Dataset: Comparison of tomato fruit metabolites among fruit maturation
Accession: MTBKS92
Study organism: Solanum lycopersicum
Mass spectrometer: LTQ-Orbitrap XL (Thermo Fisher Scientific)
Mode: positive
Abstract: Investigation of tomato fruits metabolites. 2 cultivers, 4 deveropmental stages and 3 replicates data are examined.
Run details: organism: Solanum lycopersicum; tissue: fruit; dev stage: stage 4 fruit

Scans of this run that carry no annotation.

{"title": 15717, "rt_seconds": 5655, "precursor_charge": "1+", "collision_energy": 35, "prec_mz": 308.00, "data": [[174.95, 3], [201.83, 16], [208.07, 4], [208.95, 4], [243.95, 58], [244.98, 6], [265.80, 42], [279.84, 100], [290.14, 7], [307.91, 91]]}

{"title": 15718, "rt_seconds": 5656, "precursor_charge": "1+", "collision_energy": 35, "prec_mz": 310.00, "data": [[201.89, 5], [203.95, 10], [243.94, 22], [245.17, 4], [245.97, 33], [247.04, 4], [267.92, 45], [281.94, 97], [292.12, 3], [309.86, 100]]}

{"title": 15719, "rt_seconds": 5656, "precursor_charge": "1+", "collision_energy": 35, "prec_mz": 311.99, "data": [[203.87, 8], [205.99, 7], [245.94, 27], [246.89, 5], [247.99, 17], [269.88, 45], [283.84, 100], [293.96, 5], [294.98, 6], [311.85, 90]]}

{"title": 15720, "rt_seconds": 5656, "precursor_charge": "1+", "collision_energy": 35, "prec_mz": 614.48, "data": [[327.19, 2], [371.24, 3], [415.12, 100], [448.17, 4], [449.06, 8], [596.50, 3], [597.21, 17]]}

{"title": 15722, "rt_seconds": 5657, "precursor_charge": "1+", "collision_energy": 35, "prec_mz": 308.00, "data": [[201.83, 15], [207.99, 4], [208.99, 4], [243.94, 56], [244.97, 8], [265.82, 43], [279.86, 100], [280.90, 3], [290.12, 6], [307.91, 99]]}

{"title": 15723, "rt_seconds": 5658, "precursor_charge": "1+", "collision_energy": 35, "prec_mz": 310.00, "data": [[201.95, 5], [204.00, 11], [207.92, 4], [209.02, 4], [243.93, 21], [245.86, 37], [246.92, 3], [267.85, 43], [281.96, 100], [309.88, 86]]}

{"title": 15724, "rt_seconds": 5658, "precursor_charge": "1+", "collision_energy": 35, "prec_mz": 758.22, "data": [[248.99, 9], [264.96, 9], [281.03, 100], [298.82, 4], [324.97, 4], [340.97, 18], [355.00, 7], [414.94, 8], [428.94, 29], [502.91, 46]]}

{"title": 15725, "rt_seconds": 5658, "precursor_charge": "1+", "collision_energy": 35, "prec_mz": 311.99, "data": [[203.88, 12], [205.97, 6], [245.88, 38], [247.02, 4], [247.89, 24], [269.81, 42], [283.88, 100], [293.93, 10], [295.01, 5], [311.97, 90]]}

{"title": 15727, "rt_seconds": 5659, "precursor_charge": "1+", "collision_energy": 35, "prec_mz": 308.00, "data": [[179.89, 3], [201.87, 14], [207.95, 5], [208.93, 5], [243.95, 59], [244.99, 9], [265.84, 46], [279.90, 100], [290.11, 6], [307.91, 93]]}

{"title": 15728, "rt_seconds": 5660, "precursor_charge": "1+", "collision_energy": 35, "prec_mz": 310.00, "data": [[201.96, 6], [203.89, 10], [208.99, 4], [243.94, 18], [245.14, 3], [246.00, 40], [246.88, 5], [267.87, 46], [281.90, 100], [309.89, 94]]}

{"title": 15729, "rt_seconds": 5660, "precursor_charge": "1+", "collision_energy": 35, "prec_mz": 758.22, "data": [[248.89, 10], [265.01, 9], [281.01, 100], [298.66, 6], [324.96, 5], [341.03, 20], [355.06, 7], [414.93, 8], [429.05, 27], [502.86, 47]]}

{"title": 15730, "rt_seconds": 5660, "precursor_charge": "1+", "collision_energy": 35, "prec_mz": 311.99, "data": [[203.85, 10], [205.90, 9], [245.98, 32], [247.26, 8], [248.07, 17], [248.98, 6], [269.81, 42], [283.85, 100], [294.08, 9], [311.92, 88]]}

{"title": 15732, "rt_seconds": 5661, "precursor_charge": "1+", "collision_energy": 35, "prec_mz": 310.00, "data": [[201.93, 5], [203.94, 10], [208.93, 3], [243.91, 18], [245.90, 40], [246.92, 6], [267.87, 43], [281.92, 100], [292.22, 3], [309.89, 93]]}

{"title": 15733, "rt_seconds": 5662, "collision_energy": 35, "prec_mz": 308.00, "data": [[174.95, 4], [201.85, 16], [207.97, 4], [209.02, 4], [243.91, 55], [244.97, 8], [265.87, 41], [279.89, 100], [290.10, 6], [307.92, 90]]}

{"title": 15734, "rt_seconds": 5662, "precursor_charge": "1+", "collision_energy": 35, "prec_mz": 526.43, "data": [[327.16, 100], [508.37, 5], [509.01, 57]]}

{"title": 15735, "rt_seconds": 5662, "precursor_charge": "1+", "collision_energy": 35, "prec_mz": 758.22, "data": [[248.97, 8], [264.99, 7], [266.97, 4], [280.96, 100], [298.81, 6], [341.00, 20], [355.02, 8], [414.98, 9], [429.02, 32], [502.87, 42]]}

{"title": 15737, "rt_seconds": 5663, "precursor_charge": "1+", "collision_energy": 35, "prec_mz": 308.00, "data": [[174.85, 4], [201.86, 15], [207.96, 5], [209.05, 4], [243.93, 59], [244.97, 9], [265.86, 44], [279.92, 100], [290.08, 5], [307.90, 96]]}

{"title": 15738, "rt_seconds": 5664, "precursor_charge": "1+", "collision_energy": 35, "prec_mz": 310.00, "data": [[201.87, 7], [203.83, 10], [208.02, 3], [243.99, 18], [245.93, 38], [247.02, 5], [267.83, 42], [281.90, 100], [292.03, 3], [309.87, 89]]}

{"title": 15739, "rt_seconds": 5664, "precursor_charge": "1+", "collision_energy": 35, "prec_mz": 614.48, "data": [[309.02, 2], [327.21, 3], [371.20, 3], [415.08, 100], [448.39, 5], [449.23, 7], [596.48, 3], [597.12, 18]]}

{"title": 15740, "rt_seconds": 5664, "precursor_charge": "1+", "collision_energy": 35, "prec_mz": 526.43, "data": [[327.10, 100], [508.37, 6], [509.07, 51]]}

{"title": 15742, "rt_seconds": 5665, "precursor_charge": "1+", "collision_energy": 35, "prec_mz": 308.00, "data": [[174.91, 2], [201.88, 15], [207.93, 6], [209.03, 5], [243.92, 57], [245.04, 8], [265.87, 40], [279.87, 100], [290.13, 7], [307.90, 89]]}

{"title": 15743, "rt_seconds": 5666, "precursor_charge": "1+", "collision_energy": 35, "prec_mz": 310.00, "data": [[201.97, 5], [203.85, 10], [244.00, 18], [245.24, 4], [245.96, 36], [247.08, 5], [267.82, 45], [281.91, 100], [292.06, 3], [309.93, 87]]}

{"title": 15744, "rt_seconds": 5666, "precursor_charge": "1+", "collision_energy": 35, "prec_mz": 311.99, "data": [[203.86, 7], [205.82, 4], [211.02, 3], [245.96, 34], [247.08, 7], [247.98, 21], [269.75, 32], [283.88, 100], [294.17, 6], [311.92, 68]]}

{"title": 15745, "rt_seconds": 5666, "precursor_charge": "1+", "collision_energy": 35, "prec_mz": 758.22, "data": [[248.89, 9], [264.95, 8], [280.99, 100], [298.66, 5], [325.02, 5], [340.98, 21], [355.06, 8], [415.03, 8], [428.93, 29], [502.80, 47]]}

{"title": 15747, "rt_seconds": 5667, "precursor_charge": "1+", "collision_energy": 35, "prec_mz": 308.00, "data": [[174.98, 3], [201.94, 19], [208.01, 4], [209.03, 5], [243.97, 60], [244.98, 9], [265.78, 45], [279.89, 100], [290.18, 4], [307.89, 93]]}

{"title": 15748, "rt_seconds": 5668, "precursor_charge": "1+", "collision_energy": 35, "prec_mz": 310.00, "data": [[201.88, 6], [203.90, 11], [207.90, 3], [243.94, 21], [246.02, 41], [246.89, 5], [267.84, 43], [281.91, 100], [292.10, 4], [309.91, 94]]}

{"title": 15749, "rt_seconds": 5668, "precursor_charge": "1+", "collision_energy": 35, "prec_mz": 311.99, "data": [[203.45, 3], [204.08, 6], [245.94, 35], [246.90, 5], [247.96, 18], [269.81, 41], [283.93, 100], [294.06, 7], [295.01, 4], [311.91, 75]]}

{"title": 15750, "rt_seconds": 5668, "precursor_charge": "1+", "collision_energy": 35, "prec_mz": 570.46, "data": [[177.01, 2], [371.08, 100], [541.38, 6], [553.01, 31]]}

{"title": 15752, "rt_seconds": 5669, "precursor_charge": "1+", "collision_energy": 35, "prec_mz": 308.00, "data": [[174.97, 3], [201.83, 17], [208.03, 4], [209.03, 5], [243.97, 57], [244.95, 8], [265.89, 45], [279.89, 100], [290.08, 8], [307.96, 92]]}

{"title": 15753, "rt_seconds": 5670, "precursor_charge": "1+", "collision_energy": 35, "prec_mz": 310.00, "data": [[201.94, 5], [203.85, 10], [208.92, 3], [211.07, 2], [243.97, 18], [245.94, 42], [246.93, 6], [267.89, 45], [281.92, 100], [309.88, 88]]}

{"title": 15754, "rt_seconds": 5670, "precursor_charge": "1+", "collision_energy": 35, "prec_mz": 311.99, "data": [[203.87, 12], [205.88, 5], [245.98, 32], [247.32, 12], [247.99, 20], [269.90, 46], [283.89, 100], [294.01, 10], [294.98, 5], [311.85, 85]]}

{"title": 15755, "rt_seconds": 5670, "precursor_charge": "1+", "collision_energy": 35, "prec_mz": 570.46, "data": [[177.06, 2], [371.08, 100], [541.24, 3], [553.13, 29]]}

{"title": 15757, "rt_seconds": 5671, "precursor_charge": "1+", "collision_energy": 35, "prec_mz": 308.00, "data": [[201.83, 16], [207.93, 5], [208.91, 6], [243.90, 59], [244.96, 12], [265.84, 43], [279.89, 100], [280.86, 3], [290.10, 5], [307.98, 100]]}

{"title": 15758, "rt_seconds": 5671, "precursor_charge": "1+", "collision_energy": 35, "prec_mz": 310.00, "data": [[201.90, 5], [203.88, 13], [207.93, 3], [209.05, 4], [243.99, 19], [245.94, 41], [247.13, 4], [267.84, 46], [281.92, 100], [309.94, 92]]}

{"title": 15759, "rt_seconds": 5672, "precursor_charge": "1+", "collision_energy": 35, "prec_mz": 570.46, "data": [[177.04, 2], [265.07, 2], [371.14, 100], [541.47, 5], [553.01, 34]]}

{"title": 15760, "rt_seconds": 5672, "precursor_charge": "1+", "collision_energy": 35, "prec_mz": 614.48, "data": [[220.96, 2], [309.02, 3], [327.21, 3], [371.24, 2], [415.12, 100], [448.15, 3], [449.16, 9], [596.66, 7], [597.27, 14]]}

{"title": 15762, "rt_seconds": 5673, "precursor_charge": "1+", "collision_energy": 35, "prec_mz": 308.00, "data": [[175.02, 3], [201.82, 14], [207.96, 4], [209.07, 6], [243.94, 56], [245.05, 8], [265.90, 46], [279.88, 100], [290.06, 8], [307.92, 98]]}

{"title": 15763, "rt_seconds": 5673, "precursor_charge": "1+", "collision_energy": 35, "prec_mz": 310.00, "data": [[177.00, 3], [201.98, 6], [203.92, 9], [209.01, 4], [243.97, 19], [245.22, 5], [245.92, 32], [267.81, 42], [281.89, 100], [309.93, 90]]}

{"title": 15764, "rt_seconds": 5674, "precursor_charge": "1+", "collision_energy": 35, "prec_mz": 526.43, "data": [[327.15, 100], [508.96, 54]]}

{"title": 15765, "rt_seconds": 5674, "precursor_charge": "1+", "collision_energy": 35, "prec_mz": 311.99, "data": [[176.87, 5], [203.87, 10], [205.87, 6], [245.97, 38], [247.10, 7], [248.01, 20], [269.87, 46], [283.88, 100], [294.05, 8], [311.92, 90]]}

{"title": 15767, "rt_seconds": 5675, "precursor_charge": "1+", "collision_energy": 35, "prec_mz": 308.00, "data": [[201.84, 17], [208.00, 4], [208.96, 5], [243.95, 61], [245.01, 8], [265.86, 46], [279.89, 100], [281.03, 2], [289.99, 6], [308.00, 96]]}

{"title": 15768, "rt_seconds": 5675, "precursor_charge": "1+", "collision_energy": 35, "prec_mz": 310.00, "data": [[201.90, 6], [203.85, 10], [208.03, 3], [243.99, 18], [245.23, 4], [245.99, 37], [247.02, 5], [267.94, 44], [281.87, 100], [309.88, 88]]}

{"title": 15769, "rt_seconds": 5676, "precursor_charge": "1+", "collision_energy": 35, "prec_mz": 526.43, "data": [[327.21, 100], [508.98, 62]]}

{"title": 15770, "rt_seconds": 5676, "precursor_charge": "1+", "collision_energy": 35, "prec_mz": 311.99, "data": [[203.92, 10], [206.07, 5], [245.89, 39], [247.15, 12], [248.03, 17], [269.82, 48], [283.84, 100], [294.08, 10], [294.98, 4], [311.90, 85]]}

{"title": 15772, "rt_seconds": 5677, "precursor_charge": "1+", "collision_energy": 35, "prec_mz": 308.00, "data": [[174.97, 3], [201.85, 19], [208.02, 3], [209.00, 6], [243.94, 62], [244.98, 7], [265.96, 45], [279.90, 100], [290.07, 7], [307.92, 95]]}

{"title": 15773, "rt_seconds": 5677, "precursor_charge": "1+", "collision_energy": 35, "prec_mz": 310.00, "data": [[201.89, 7], [203.84, 10], [208.08, 3], [243.91, 23], [245.13, 4], [246.01, 38], [247.07, 5], [267.86, 47], [281.86, 100], [309.89, 96]]}

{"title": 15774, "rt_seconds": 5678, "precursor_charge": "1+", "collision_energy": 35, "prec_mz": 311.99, "data": [[203.95, 11], [205.85, 9], [245.93, 42], [246.95, 7], [247.98, 19], [269.84, 38], [283.95, 100], [294.08, 13], [295.09, 4], [311.94, 91]]}

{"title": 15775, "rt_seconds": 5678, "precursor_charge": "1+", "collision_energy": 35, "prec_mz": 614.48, "data": [[309.08, 2], [327.22, 3], [371.14, 2], [415.15, 100], [448.19, 4], [449.16, 9], [596.48, 6], [597.20, 18]]}

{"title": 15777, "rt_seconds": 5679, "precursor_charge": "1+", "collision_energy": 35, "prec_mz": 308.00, "data": [[174.88, 3], [201.86, 14], [207.99, 5], [209.02, 5], [243.91, 56], [244.96, 10], [265.79, 44], [279.87, 100], [290.09, 8], [307.93, 90]]}

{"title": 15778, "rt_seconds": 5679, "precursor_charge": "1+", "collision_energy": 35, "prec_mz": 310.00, "data": [[201.96, 5], [203.95, 11], [207.97, 3], [208.95, 4], [244.01, 18], [245.91, 44], [247.01, 6], [267.91, 43], [281.93, 100], [309.93, 90]]}

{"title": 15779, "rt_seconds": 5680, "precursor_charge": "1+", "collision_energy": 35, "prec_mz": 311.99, "data": [[203.87, 11], [210.91, 6], [245.95, 34], [246.92, 6], [247.97, 13], [269.82, 41], [283.99, 100], [293.98, 8], [294.88, 5], [311.96, 79]]}

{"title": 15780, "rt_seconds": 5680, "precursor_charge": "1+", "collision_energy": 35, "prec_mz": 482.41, "data": [[283.04, 74], [442.00, 2], [464.95, 100]]}

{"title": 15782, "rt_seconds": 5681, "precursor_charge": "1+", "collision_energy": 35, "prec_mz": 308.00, "data": [[174.88, 3], [201.92, 14], [207.99, 5], [208.97, 5], [243.93, 59], [244.99, 8], [265.83, 40], [279.93, 100], [290.01, 6], [307.90, 89]]}

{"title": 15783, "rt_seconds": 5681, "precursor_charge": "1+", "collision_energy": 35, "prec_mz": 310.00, "data": [[176.96, 3], [201.93, 5], [203.89, 10], [208.93, 4], [243.95, 19], [245.88, 40], [246.91, 5], [267.85, 46], [281.90, 100], [309.89, 97]]}

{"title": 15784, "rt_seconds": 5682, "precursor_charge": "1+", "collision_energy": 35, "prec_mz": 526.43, "data": [[327.10, 100], [509.01, 53]]}

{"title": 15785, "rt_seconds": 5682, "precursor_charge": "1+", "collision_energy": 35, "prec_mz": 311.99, "data": [[203.79, 8], [205.95, 5], [245.93, 38], [247.23, 8], [247.97, 16], [269.85, 43], [283.87, 100], [294.02, 7], [294.98, 4], [311.91, 75]]}

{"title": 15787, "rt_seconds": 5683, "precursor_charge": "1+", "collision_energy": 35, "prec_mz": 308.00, "data": [[174.84, 3], [202.00, 15], [207.99, 4], [208.99, 5], [243.94, 57], [244.98, 7], [265.81, 41], [279.83, 100], [290.08, 5], [307.92, 86]]}

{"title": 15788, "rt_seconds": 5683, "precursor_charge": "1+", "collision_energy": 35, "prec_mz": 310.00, "data": [[201.92, 5], [203.93, 12], [243.94, 17], [245.01, 3], [245.96, 40], [246.98, 5], [267.85, 50], [281.83, 100], [292.09, 2], [309.87, 96]]}

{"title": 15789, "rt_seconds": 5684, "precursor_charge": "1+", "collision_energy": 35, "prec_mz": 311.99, "data": [[203.86, 14], [205.81, 7], [245.96, 40], [246.98, 6], [247.96, 26], [269.83, 39], [283.85, 100], [294.10, 7], [294.96, 5], [311.97, 82]]}

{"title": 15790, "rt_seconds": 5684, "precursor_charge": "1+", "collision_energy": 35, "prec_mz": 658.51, "data": [[220.93, 2], [264.99, 3], [352.98, 3], [371.17, 3], [415.27, 4], [459.14, 100], [640.65, 6], [641.31, 16]]}

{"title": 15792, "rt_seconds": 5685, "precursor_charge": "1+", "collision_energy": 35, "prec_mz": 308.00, "data": [[174.82, 3], [201.86, 17], [207.89, 5], [209.03, 6], [243.96, 60], [244.98, 8], [265.93, 49], [279.89, 100], [290.07, 8], [307.93, 99]]}

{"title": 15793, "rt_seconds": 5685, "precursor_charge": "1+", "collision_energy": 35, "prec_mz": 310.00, "data": [[201.87, 5], [203.93, 10], [208.02, 3], [243.85, 18], [244.97, 4], [245.96, 37], [246.99, 5], [267.82, 44], [281.89, 100], [309.94, 89]]}

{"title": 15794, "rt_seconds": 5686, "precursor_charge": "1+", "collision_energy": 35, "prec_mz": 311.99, "data": [[203.80, 9], [205.73, 3], [246.03, 33], [247.18, 10], [248.02, 17], [269.77, 40], [283.96, 100], [294.11, 7], [294.95, 5], [311.91, 73]]}

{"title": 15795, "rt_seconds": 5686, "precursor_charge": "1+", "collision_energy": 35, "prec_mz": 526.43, "data": [[327.08, 100], [508.99, 57]]}

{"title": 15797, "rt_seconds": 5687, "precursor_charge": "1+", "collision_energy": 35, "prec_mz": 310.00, "data": [[201.97, 5], [204.02, 8], [208.97, 4], [243.92, 20], [245.13, 4], [246.00, 38], [246.99, 4], [267.85, 43], [281.92, 100], [309.89, 86]]}

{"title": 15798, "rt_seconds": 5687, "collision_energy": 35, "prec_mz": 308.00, "data": [[174.93, 2], [201.82, 16], [207.98, 4], [209.07, 4], [243.97, 58], [244.92, 8], [265.91, 47], [279.93, 100], [290.10, 6], [307.94, 95]]}

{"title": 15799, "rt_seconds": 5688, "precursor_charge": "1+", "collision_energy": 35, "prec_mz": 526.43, "data": [[327.07, 100], [509.06, 58]]}

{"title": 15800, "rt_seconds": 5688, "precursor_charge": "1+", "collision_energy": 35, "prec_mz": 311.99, "data": [[203.94, 8], [205.76, 6], [245.87, 40], [247.01, 5], [248.00, 16], [269.87, 41], [283.87, 100], [294.02, 9], [294.99, 5], [311.94, 83]]}

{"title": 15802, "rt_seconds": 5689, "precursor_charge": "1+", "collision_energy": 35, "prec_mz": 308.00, "data": [[174.93, 3], [201.88, 15], [208.04, 4], [208.95, 5], [243.96, 59], [244.89, 10], [265.95, 49], [279.88, 100], [290.05, 7], [307.90, 97]]}

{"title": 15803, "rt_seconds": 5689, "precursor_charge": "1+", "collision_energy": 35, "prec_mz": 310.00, "data": [[201.96, 6], [203.83, 7], [208.09, 3], [208.99, 3], [243.98, 18], [245.86, 46], [247.00, 5], [267.87, 44], [281.90, 100], [309.90, 91]]}

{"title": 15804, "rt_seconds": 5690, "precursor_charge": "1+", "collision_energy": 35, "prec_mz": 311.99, "data": [[203.82, 10], [210.00, 3], [246.03, 32], [247.33, 6], [248.07, 18], [249.03, 3], [269.80, 33], [283.88, 100], [294.10, 6], [311.93, 94]]}

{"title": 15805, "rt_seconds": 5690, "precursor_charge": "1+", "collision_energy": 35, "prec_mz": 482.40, "data": [[283.08, 73], [465.02, 100]]}

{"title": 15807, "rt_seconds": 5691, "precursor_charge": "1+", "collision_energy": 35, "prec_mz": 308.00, "data": [[174.95, 2], [201.86, 16], [208.04, 4], [209.02, 4], [243.95, 65], [245.00, 7], [265.87, 45], [279.94, 100], [290.10, 7], [307.91, 88]]}

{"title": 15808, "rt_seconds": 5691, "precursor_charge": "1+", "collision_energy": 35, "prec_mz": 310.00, "data": [[201.98, 5], [203.82, 9], [207.93, 3], [243.98, 18], [245.23, 4], [245.95, 32], [247.02, 5], [267.88, 42], [281.92, 100], [309.92, 89]]}

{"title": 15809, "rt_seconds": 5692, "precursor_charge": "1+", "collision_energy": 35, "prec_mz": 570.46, "data": [[177.04, 2], [371.09, 100], [541.41, 6], [553.08, 29]]}

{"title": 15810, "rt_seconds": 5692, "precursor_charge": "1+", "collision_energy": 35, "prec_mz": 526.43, "data": [[327.10, 100], [508.98, 58]]}

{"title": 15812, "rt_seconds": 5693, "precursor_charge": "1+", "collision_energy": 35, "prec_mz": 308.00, "data": [[174.92, 3], [201.83, 17], [207.93, 5], [208.98, 5], [243.93, 60], [244.98, 9], [265.85, 42], [279.90, 100], [290.08, 6], [307.89, 89]]}

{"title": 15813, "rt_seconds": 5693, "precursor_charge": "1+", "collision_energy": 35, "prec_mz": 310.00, "data": [[201.89, 6], [203.82, 10], [208.94, 4], [243.94, 21], [245.23, 5], [245.95, 38], [246.99, 5], [267.90, 42], [281.89, 100], [309.89, 95]]}

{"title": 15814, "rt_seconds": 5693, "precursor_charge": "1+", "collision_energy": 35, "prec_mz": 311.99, "data": [[203.83, 10], [205.79, 4], [210.98, 5], [245.98, 38], [247.18, 5], [248.00, 18], [269.80, 41], [283.94, 100], [293.96, 6], [311.93, 77]]}

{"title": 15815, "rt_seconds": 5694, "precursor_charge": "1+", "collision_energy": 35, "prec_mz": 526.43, "data": [[327.08, 100], [509.01, 56]]}

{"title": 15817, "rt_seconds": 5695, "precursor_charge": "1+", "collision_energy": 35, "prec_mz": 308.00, "data": [[174.90, 3], [201.86, 14], [208.09, 4], [209.01, 4], [243.94, 58], [245.07, 8], [265.82, 43], [279.88, 100], [290.07, 7], [307.92, 93]]}

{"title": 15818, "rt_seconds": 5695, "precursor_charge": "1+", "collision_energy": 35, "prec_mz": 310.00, "data": [[202.00, 6], [203.93, 9], [209.03, 3], [243.91, 18], [245.25, 4], [245.97, 34], [246.93, 4], [267.87, 44], [281.88, 100], [309.91, 86]]}

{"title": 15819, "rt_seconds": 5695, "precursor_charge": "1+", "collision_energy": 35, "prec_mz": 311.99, "data": [[203.89, 13], [205.96, 7], [209.95, 5], [245.91, 34], [246.95, 6], [247.88, 19], [269.77, 50], [283.91, 100], [294.02, 5], [311.93, 82]]}

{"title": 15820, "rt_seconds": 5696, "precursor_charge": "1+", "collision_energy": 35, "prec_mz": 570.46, "data": [[177.08, 2], [283.14, 2], [371.13, 100], [541.41, 7], [553.03, 29]]}

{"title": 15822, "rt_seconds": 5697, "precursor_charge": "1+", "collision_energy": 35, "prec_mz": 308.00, "data": [[174.97, 3], [201.84, 16], [208.03, 4], [208.98, 3], [243.94, 59], [244.97, 7], [265.81, 44], [280.00, 100], [290.04, 6], [307.94, 95]]}

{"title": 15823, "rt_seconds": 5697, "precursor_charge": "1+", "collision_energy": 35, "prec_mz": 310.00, "data": [[201.84, 5], [203.97, 11], [207.96, 3], [243.93, 19], [245.22, 4], [245.95, 34], [246.95, 4], [267.85, 43], [281.85, 100], [309.91, 90]]}

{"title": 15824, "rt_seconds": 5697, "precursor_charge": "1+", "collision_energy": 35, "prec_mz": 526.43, "data": [[327.14, 100], [508.96, 56]]}

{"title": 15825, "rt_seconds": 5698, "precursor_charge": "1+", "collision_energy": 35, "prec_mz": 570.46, "data": [[177.08, 2], [283.19, 2], [371.09, 100], [541.33, 3], [552.94, 33]]}

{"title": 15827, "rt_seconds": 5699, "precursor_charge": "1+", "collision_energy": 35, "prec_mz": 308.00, "data": [[174.94, 3], [201.98, 16], [208.00, 4], [209.01, 6], [243.96, 62], [244.94, 8], [265.88, 48], [279.91, 100], [290.12, 6], [307.93, 94]]}

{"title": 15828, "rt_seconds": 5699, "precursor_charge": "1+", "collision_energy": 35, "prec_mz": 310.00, "data": [[201.93, 5], [203.95, 10], [208.88, 3], [243.92, 17], [244.94, 3], [245.95, 37], [247.07, 5], [267.82, 44], [281.88, 100], [309.87, 88]]}

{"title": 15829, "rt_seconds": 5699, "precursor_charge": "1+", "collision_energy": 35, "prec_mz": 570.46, "data": [[177.01, 3], [371.14, 100], [541.32, 4], [542.02, 2], [553.00, 33]]}

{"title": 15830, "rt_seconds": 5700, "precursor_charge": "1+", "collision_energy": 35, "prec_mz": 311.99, "data": [[176.87, 4], [203.92, 7], [205.87, 5], [246.02, 40], [247.04, 11], [248.03, 15], [269.88, 47], [283.88, 100], [293.98, 7], [311.92, 83]]}

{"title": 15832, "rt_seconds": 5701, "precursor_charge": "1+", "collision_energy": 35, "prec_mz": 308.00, "data": [[174.98, 2], [201.88, 13], [207.94, 5], [209.06, 5], [243.98, 58], [244.96, 6], [265.84, 40], [279.94, 100], [290.10, 7], [307.92, 91]]}

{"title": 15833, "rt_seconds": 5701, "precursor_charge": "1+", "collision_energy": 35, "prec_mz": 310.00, "data": [[201.99, 4], [203.97, 9], [209.04, 3], [243.99, 20], [245.85, 42], [247.11, 5], [267.87, 43], [281.88, 100], [291.96, 3], [309.94, 90]]}

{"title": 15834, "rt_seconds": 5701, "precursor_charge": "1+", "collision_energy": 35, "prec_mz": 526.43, "data": [[327.12, 100], [508.96, 51]]}

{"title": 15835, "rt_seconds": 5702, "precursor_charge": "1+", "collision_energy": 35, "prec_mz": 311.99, "data": [[203.86, 12], [205.82, 6], [245.95, 42], [246.87, 5], [247.91, 21], [269.85, 44], [283.85, 100], [294.10, 10], [295.11, 6], [311.94, 87]]}

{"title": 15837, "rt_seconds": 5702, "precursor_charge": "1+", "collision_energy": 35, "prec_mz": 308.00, "data": [[174.86, 4], [201.94, 19], [207.97, 5], [209.01, 5], [243.92, 67], [244.96, 8], [265.83, 45], [279.91, 100], [290.03, 6], [307.91, 99]]}

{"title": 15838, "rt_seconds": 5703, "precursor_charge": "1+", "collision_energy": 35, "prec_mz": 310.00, "data": [[201.90, 5], [203.87, 11], [208.09, 3], [209.06, 3], [243.95, 20], [245.83, 38], [246.97, 6], [267.83, 41], [281.88, 100], [309.91, 97]]}

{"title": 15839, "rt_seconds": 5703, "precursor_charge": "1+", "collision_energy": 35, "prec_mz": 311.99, "data": [[203.86, 12], [245.96, 40], [246.92, 8], [247.97, 21], [249.00, 4], [269.82, 39], [283.86, 100], [293.96, 9], [295.06, 4], [311.89, 74]]}

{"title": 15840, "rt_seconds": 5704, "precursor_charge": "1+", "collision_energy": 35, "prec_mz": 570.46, "data": [[177.05, 3], [371.12, 100], [541.52, 5], [552.97, 31]]}

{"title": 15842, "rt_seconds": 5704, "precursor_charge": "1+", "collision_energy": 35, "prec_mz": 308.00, "data": [[174.79, 2], [201.86, 14], [207.93, 4], [208.97, 4], [243.94, 60], [244.94, 7], [265.89, 39], [279.95, 100], [290.02, 6], [307.92, 84]]}

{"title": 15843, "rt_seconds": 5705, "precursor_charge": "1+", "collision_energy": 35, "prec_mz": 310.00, "data": [[201.80, 5], [203.88, 9], [208.98, 3], [243.92, 17], [245.09, 4], [245.98, 35], [247.04, 4], [267.87, 44], [281.90, 100], [309.88, 86]]}

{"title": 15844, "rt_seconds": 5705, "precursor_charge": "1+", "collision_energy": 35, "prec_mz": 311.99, "data": [[203.80, 10], [205.90, 5], [245.93, 35], [246.85, 6], [247.92, 16], [249.00, 4], [269.79, 45], [283.88, 100], [293.99, 7], [311.97, 80]]}

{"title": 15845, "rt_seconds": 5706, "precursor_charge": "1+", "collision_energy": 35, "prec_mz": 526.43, "data": [[327.19, 100], [508.99, 61]]}

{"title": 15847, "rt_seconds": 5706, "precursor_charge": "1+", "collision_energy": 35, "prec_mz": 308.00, "data": [[174.90, 2], [201.93, 15], [207.96, 4], [209.07, 4], [243.93, 57], [244.97, 8], [265.87, 42], [279.95, 100], [290.08, 6], [307.90, 91]]}

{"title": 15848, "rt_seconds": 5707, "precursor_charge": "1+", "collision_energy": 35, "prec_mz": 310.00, "data": [[201.96, 4], [203.86, 9], [208.97, 4], [243.95, 19], [245.16, 4], [245.91, 36], [247.05, 5], [267.81, 40], [281.88, 100], [309.89, 86]]}

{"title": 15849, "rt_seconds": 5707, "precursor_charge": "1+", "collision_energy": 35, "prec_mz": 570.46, "data": [[176.90, 3], [371.13, 100], [541.45, 5], [552.40, 2], [553.15, 27]]}

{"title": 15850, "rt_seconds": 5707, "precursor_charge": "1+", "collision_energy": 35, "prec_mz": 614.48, "data": [[220.99, 2], [309.03, 2], [327.09, 3], [371.12, 3], [415.13, 100], [448.16, 4], [449.14, 11], [596.48, 3], [597.10, 18]]}

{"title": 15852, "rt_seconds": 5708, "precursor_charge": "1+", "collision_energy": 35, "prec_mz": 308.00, "data": [[174.85, 3], [201.93, 16], [207.98, 5], [208.88, 5], [243.96, 61], [244.96, 9], [265.80, 45], [279.92, 100], [290.10, 7], [307.87, 89]]}

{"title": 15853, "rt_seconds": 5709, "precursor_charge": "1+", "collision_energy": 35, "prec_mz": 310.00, "data": [[201.93, 5], [203.94, 12], [243.97, 19], [245.14, 4], [245.96, 36], [247.01, 5], [267.86, 45], [281.95, 100], [292.14, 4], [310.01, 88]]}

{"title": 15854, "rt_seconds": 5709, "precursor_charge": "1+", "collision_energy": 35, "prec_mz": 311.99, "data": [[203.89, 8], [205.90, 5], [245.89, 38], [246.84, 6], [247.98, 22], [269.82, 39], [283.88, 100], [294.09, 9], [295.07, 5], [311.90, 79]]}

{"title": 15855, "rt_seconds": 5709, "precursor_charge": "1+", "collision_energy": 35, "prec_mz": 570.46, "data": [[371.22, 100], [541.58, 3], [552.49, 6], [553.15, 27]]}

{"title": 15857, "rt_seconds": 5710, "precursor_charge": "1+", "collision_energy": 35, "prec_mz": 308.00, "data": [[174.91, 3], [201.91, 15], [207.91, 4], [208.90, 4], [243.93, 59], [245.07, 9], [265.79, 46], [279.82, 100], [290.11, 6], [307.90, 83]]}

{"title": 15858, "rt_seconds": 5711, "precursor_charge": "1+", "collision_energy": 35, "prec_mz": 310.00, "data": [[201.92, 4], [203.88, 10], [209.04, 3], [243.97, 19], [245.26, 4], [245.97, 38], [246.98, 6], [267.87, 43], [281.94, 100], [309.90, 88]]}

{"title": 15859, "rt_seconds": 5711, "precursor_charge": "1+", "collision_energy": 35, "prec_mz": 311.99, "data": [[203.97, 11], [205.82, 5], [210.01, 3], [245.92, 32], [246.93, 6], [247.93, 19], [269.86, 44], [283.96, 100], [294.06, 8], [311.94, 81]]}

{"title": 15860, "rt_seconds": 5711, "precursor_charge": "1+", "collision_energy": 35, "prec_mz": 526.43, "data": [[327.12, 100], [508.39, 5], [509.06, 52]]}

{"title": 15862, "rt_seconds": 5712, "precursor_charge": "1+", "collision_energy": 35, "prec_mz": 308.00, "data": [[174.88, 3], [201.87, 20], [207.93, 4], [208.95, 5], [243.95, 57], [245.03, 9], [265.88, 45], [279.94, 100], [290.09, 5], [307.89, 91]]}

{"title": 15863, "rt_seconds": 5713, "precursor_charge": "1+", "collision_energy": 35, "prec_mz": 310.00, "data": [[201.79, 6], [204.00, 13], [208.98, 5], [244.01, 20], [245.38, 7], [246.00, 40], [247.05, 5], [267.82, 49], [281.99, 100], [309.91, 94]]}
